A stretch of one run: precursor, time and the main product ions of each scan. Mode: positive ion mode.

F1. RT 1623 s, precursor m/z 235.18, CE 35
85.95, 100; 86.95, 5

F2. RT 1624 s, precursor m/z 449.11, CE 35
286.96, 100; 287.96, 14

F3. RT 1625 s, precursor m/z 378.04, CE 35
308.94, 15; 309.86, 100; 310.87, 13

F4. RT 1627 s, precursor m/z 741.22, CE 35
271.05, 100; 272.04, 11; 416.95, 96
417.91, 11; 578.96, 70; 579.89, 13

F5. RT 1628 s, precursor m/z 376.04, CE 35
136.95, 5; 178.91, 6; 196.87, 11
263.00, 5; 307.90, 100; 308.91, 12

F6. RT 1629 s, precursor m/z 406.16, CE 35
209.01, 9; 259.01, 100; 260.00, 12
388.05, 5

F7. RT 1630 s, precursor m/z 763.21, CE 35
347.09, 27; 617.04, 100; 618.06, 27
619.05, 5

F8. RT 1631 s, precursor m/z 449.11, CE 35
286.99, 100; 287.95, 13

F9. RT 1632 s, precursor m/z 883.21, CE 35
275.03, 8; 286.97, 10; 317.10, 6
396.95, 21; 423.06, 25; 425.02, 11
435.03, 8; 440.93, 21; 442.91, 11
449.05, 6; 453.04, 13; 551.08, 7
556.95, 14; 574.99, 25; 592.87, 85
593.90, 14; 594.92, 100; 595.90, 11
636.87, 7; 713.00, 9; 714.92, 22
731.01, 17

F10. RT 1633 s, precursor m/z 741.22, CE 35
270.99, 100; 271.93, 9; 416.96, 79
417.95, 10; 578.87, 60; 579.93, 9

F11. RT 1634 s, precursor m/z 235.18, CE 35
85.96, 100; 86.99, 5

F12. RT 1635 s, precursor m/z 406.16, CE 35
259.01, 100; 260.00, 11

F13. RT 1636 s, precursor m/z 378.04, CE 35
307.91, 4; 308.95, 14; 309.91, 100
310.92, 13

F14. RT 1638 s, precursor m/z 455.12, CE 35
184.91, 11; 194.87, 10; 267.00, 14
311.00, 19; 312.01, 5; 329.01, 100
330.03, 12; 352.98, 12; 393.10, 57
394.09, 14; 395.02, 61; 396.04, 13
437.03, 13

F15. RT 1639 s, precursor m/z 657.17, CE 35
333.00, 67; 334.07, 6; 494.86, 100
495.79, 6; 496.02, 6

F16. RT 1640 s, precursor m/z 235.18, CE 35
85.95, 100; 86.96, 6

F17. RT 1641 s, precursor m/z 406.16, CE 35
259.02, 100; 260.08, 11

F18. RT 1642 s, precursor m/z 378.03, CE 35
307.87, 5; 308.87, 15; 309.85, 100
310.87, 12

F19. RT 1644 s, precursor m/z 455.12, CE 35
184.97, 11; 267.00, 12; 310.92, 22
311.99, 4; 329.02, 100; 330.07, 13
353.00, 12; 373.55, 27; 374.03, 9
374.61, 5; 393.09, 53; 394.14, 11
395.08, 62; 396.00, 11; 437.04, 10

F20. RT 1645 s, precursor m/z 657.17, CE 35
333.01, 76; 334.00, 6; 494.87, 100
495.91, 8

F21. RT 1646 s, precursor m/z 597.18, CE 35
302.98, 25; 434.05, 4; 434.96, 13
440.91, 4; 458.96, 100; 464.96, 60
466.00, 8; 476.96, 18; 483.05, 8
512.94, 5; 524.90, 35; 543.04, 18
560.95, 79; 578.84, 20

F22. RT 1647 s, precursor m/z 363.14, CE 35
346.08, 100; 347.08, 15

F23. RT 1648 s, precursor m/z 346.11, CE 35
97.83, 5; 98.86, 7; 126.05, 6
139.98, 9; 146.92, 15; 147.97, 15
165.00, 19; 165.92, 32; 166.86, 8
223.95, 5; 229.99, 5; 247.99, 6
283.99, 49; 284.92, 5; 285.15, 11
299.94, 5; 301.96, 15; 309.96, 7
325.76, 5; 328.00, 100; 329.01, 20
333.31, 5

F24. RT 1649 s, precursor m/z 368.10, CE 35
271.04, 7; 282.04, 13; 306.07, 6
323.99, 100; 325.02, 16

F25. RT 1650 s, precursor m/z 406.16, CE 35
259.05, 100; 260.01, 13; 388.08, 4

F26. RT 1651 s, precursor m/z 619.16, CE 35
499.04, 10; 529.04, 9; 583.12, 8
601.00, 100; 602.06, 28

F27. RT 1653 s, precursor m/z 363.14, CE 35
346.00, 100; 347.01, 16

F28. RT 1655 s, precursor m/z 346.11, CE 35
139.94, 12; 147.83, 5; 224.02, 10
248.01, 9; 260.11, 6; 266.10, 5
284.03, 47; 285.09, 10; 301.95, 12
302.21, 9; 309.97, 4; 316.94, 10
325.41, 7; 325.98, 13; 327.99, 100
328.94, 10; 333.82, 7

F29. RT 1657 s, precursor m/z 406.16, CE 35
259.08, 100; 260.05, 11; 388.02, 4

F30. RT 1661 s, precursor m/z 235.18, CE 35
85.95, 100; 86.92, 4

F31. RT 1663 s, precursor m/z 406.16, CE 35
209.09, 6; 259.04, 100; 260.09, 14
387.97, 5; 388.17, 4

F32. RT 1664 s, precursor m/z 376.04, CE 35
307.87, 100; 308.87, 13

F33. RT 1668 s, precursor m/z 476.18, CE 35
146.95, 45; 149.95, 10; 164.99, 59
189.00, 19; 206.95, 23; 243.01, 8
258.46, 4; 258.80, 6; 260.96, 11
279.00, 100; 279.87, 5; 280.09, 5
294.61, 4; 294.92, 8; 296.62, 8
296.92, 12; 308.83, 28; 312.00, 14
326.07, 12; 326.60, 33; 343.99, 14

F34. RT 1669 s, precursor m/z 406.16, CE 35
259.01, 100; 260.01, 12; 388.04, 6

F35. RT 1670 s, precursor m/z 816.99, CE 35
241.99, 7; 243.92, 4; 343.89, 11
345.91, 16; 347.86, 8; 437.89, 43
438.84, 11; 439.83, 100; 440.85, 15
441.86, 33; 457.53, 7; 531.87, 5
533.90, 16; 535.77, 7; 618.97, 6

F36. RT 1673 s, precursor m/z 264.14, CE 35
101.96, 100

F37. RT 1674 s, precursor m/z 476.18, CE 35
146.94, 58; 149.93, 8; 164.96, 80
188.97, 33; 206.99, 35; 207.91, 4
242.99, 13; 258.81, 7; 260.97, 17
278.96, 100; 279.96, 7; 294.93, 12
296.81, 25; 308.79, 31; 311.97, 17
326.65, 46; 344.04, 17; 344.53, 5

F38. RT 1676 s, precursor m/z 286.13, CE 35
140.88, 4; 200.89, 100; 201.90, 8
202.91, 6

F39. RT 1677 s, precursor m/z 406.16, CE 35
209.04, 10; 259.02, 100; 260.04, 11
273.00, 6; 276.91, 5; 282.95, 10
388.06, 10

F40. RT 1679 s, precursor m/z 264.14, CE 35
101.95, 100

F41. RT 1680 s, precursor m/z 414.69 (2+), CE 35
283.05, 100; 283.52, 19; 284.07, 6

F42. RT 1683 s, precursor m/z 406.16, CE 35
259.00, 100; 260.02, 13; 276.95, 9
388.01, 11

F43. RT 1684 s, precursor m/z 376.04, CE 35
307.85, 100; 308.82, 12; 328.86, 4
329.90, 9

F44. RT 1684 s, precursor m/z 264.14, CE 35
101.94, 100

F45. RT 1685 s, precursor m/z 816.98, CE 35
241.96, 8; 243.95, 5; 343.79, 10
343.98, 10; 345.91, 15; 347.81, 8
437.91, 39; 438.92, 8; 439.91, 100
440.93, 13; 441.90, 42; 443.94, 6
457.06, 5; 457.53, 6; 531.90, 4
533.81, 14; 535.84, 6; 619.04, 6

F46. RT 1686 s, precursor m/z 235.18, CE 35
85.96, 100; 86.94, 5

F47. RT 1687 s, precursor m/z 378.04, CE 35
308.87, 13; 309.91, 100; 310.90, 11

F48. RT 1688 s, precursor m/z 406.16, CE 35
259.01, 100; 260.00, 12; 276.99, 10
388.05, 12

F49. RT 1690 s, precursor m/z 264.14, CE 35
101.96, 100

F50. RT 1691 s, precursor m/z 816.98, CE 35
241.92, 9; 243.95, 5; 343.92, 13
345.90, 16; 347.85, 9; 437.91, 46
438.87, 8; 439.88, 100; 440.91, 14
441.90, 39; 442.96, 4; 443.92, 5
457.25, 5; 457.59, 6; 531.83, 5
533.88, 14; 535.88, 5; 618.93, 5

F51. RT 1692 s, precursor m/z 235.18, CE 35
85.95, 100; 86.95, 5

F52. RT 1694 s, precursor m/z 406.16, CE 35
208.99, 8; 259.05, 100; 260.04, 12
276.92, 10; 388.04, 13

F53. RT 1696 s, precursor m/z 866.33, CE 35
379.14, 6; 411.19, 5; 429.09, 6
556.92, 6; 557.19, 18; 558.09, 7
575.09, 98; 576.10, 17; 617.27, 4
629.06, 8; 629.27, 8; 686.18, 51
687.10, 17; 704.10, 100; 705.14, 41
737.09, 48; 738.17, 16; 791.27, 8
848.27, 24; 849.07, 7; 849.30, 8

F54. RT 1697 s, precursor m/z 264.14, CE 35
101.95, 100

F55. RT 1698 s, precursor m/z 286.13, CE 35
200.94, 100; 201.95, 9; 202.95, 5

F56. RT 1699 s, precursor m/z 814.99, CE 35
241.93, 8; 343.83, 11; 344.02, 11
345.93, 12; 427.08, 6; 437.92, 69
438.96, 13; 439.84, 100; 440.82, 11
441.83, 23; 457.47, 5; 531.94, 11
533.92, 15; 535.72, 5; 616.92, 5
619.03, 6

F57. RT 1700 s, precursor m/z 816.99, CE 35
241.85, 12; 243.94, 6; 343.86, 8
344.83, 5; 345.90, 18; 347.87, 10
427.00, 5; 437.87, 42; 438.90, 10
439.83, 100; 440.91, 20; 441.90, 46
442.95, 6; 443.89, 7; 457.53, 6
533.87, 12; 534.86, 5; 535.90, 7
618.96, 7

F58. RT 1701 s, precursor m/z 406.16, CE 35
209.04, 17; 259.04, 100; 260.05, 12
276.95, 10; 388.06, 14

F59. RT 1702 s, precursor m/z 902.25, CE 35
273.88, 35; 291.88, 29; 292.12, 24
302.92, 19; 448.91, 16; 453.19, 7
453.86, 100; 468.00, 6; 610.53, 6
610.73, 7; 610.97, 10; 621.65, 6
639.89, 7; 755.79, 6; 860.89, 9
865.50, 6; 882.34, 7; 882.76, 9
883.18, 14; 884.00, 6; 884.15, 7
884.50, 11

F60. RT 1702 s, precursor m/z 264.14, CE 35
101.92, 100

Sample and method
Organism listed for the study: Lotus japonicus
Instrument: LTQ-FT (Thermo Fisher Scientific)
Run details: tissue: stem; organism: Lotus japonicus; ecotype: B-129
Dataset: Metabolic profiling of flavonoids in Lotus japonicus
